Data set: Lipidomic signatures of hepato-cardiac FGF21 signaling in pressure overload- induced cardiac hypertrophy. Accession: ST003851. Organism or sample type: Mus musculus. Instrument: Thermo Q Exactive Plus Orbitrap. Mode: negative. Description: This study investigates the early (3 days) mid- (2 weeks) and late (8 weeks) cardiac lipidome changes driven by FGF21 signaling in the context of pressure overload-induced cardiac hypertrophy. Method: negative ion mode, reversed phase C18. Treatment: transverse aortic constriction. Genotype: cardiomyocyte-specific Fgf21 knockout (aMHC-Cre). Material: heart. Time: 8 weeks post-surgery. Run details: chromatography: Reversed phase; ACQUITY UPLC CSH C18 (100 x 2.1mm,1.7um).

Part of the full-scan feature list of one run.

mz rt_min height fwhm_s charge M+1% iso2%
563.0164 16.72 7.0e4 73 - - -
401.0062 16.73 8.4e4 45 - - -
230.9882 16.73 7.3e4 9 - - -
353.0050 16.73 5.9e4 56 - - -
221.0242 16.75 8.1e4 116 - - -
263.7725 16.76 6.0e4 81 - - -
303.0076 16.78 6.3e4 61 - - -
264.9909 16.78 5.8e4 32 - - -
218.8771 16.79 1.0e5 4 - - -
161.8883 16.79 7.2e4 84 - - -
293.1798 16.82 1.7e5 39 - - -
174.8870 16.82 6.0e4 11 - - -
655.0614 16.83 6.6e4 11 - - -
195.0067 16.83 6.1e4 44 - - -
218.8775 16.86 1.0e5 21 - - -
230.9878 16.86 7.9e4 12 - - -
367.0206 16.86 6.9e4 74 - - -
627.0294 16.86 6.1e4 76 - - -
399.0271 16.86 6.1e4 26 - - -
158.8919 16.87 2.7e5 40 - - -
315.0078 16.87 8.1e4 231 - - -
435.0280 16.87 6.6e4 34 - - -
571.0417 16.87 6.5e4 22 - - -
477.0382 16.87 6.1e4 63 - - -
295.0015 16.89 6.3e4 75 - - -
338.8582 16.90 7.1e4 48 - - -
356.9995 16.91 8.2e4 146 - - -
238.9321 16.91 7.7e4 109 - - -
597.0193 16.91 5.9e4 10 - - -
517.0313 16.92 6.1e4 124 - - -
347.0141 16.93 6.4e4 63 - - -
180.8894 16.93 5.9e4 36 - - -
160.8409 16.94 6.3e4 115 - - -
411.0949 16.95 5.8e4 29 - - -
483.0458 16.97 7.7e4 80 - - -
597.0560 16.98 6.4e4 138 - - -
269.0022 16.99 6.1e4 34 - - -
621.0386 16.99 5.9e4 45 - - -
635.0548 17.01 6.2e4 37 - - -
397.0114 17.01 5.8e4 15 - - -
176.8584 17.02 3.1e5 38 - - -
300.9920 17.02 8.5e4 139 - - -
509.0446 17.02 6.8e4 58 - - -
230.9882 17.02 6.4e4 6 - - -
193.8147 17.02 6.1e4 30 - - -
192.9886 17.04 1.1e5 26 - - -
212.9974 17.04 7.7e4 12 - - -
429.0372 17.04 7.3e4 170 - - -
593.0439 17.04 7.2e4 124 - - -
252.9906 17.04 6.2e4 23 - - -
1044.8584 17.04 5.9e4 24 - - -
746.6137 17.05 1.4e5 26 - - -
248.9957 17.05 6.6e4 34 - - -
199.8503 17.07 1.5e5 10 - - -
150.8883 17.08 2.0e5 139 - - -
212.9974 17.08 8.1e4 18 - - -
232.9296 17.08 6.2e4 89 - - -
509.0244 17.09 7.0e4 104 - - -
230.9880 17.10 8.0e4 5 - - -
230.9873 17.13 6.7e4 16 - - -
321.0184 17.14 6.8e4 39 - - -
335.0343 17.14 6.7e4 4 - - -
218.8774 17.19 9.4e4 15 - - -
433.0120 17.20 8.2e4 247 - - -
207.1132 17.21 5.9e4 42 - - -
541.0314 17.25 6.3e4 42 - - -
174.9978 17.26 6.0e4 30 - - -
595.0232 17.27 6.2e4 9 - - -
155.8644 17.31 6.1e4 126 - - -
746.6145 17.33 1.2e5 11 - - -
152.8854 17.33 9.1e4 139 - - -
353.0247 17.34 8.6e4 238 - - -
230.9882 17.34 7.6e4 17 - - -
199.8503 17.35 1.4e5 18 - - -
337.0300 17.35 8.4e4 20 - - -
286.1413 17.36 6.6e4 76 - - -
267.0064 17.37 6.8e4 159 - - -
176.8584 17.40 2.9e5 11 - - -
180.9884 17.40 1.0e5 213 - - -
493.0499 17.42 5.9e4 34 - - -
212.9974 17.45 6.7e4 10 - - -
218.8773 17.46 8.5e4 9 - - -
176.8584 17.49 2.9e5 15 - - -
158.8919 17.49 2.5e5 19 - - -
199.8503 17.50 1.3e5 15 - - -
301.0120 17.50 7.2e4 133 - - -
230.9874 17.52 6.0e4 21 - - -
391.0024 17.54 6.6e4 107 - - -
218.8774 17.56 8.2e4 8 - - -
409.0310 17.59 6.1e4 14 - - -
515.0150 17.60 8.4e4 100 - - -
631.0416 17.60 7.2e4 78 - - -
746.6146 17.61 1.5e5 28 - - -
212.9973 17.62 6.9e4 9 - - -
557.0257 17.62 6.1e4 11 - - -
332.9985 17.63 6.4e4 107 - - -
421.0122 17.66 6.7e4 43 - - -
335.0141 17.67 6.4e4 67 - - -
158.8919 17.69 2.1e5 7 - - -
218.8771 17.70 8.4e4 3 - - -
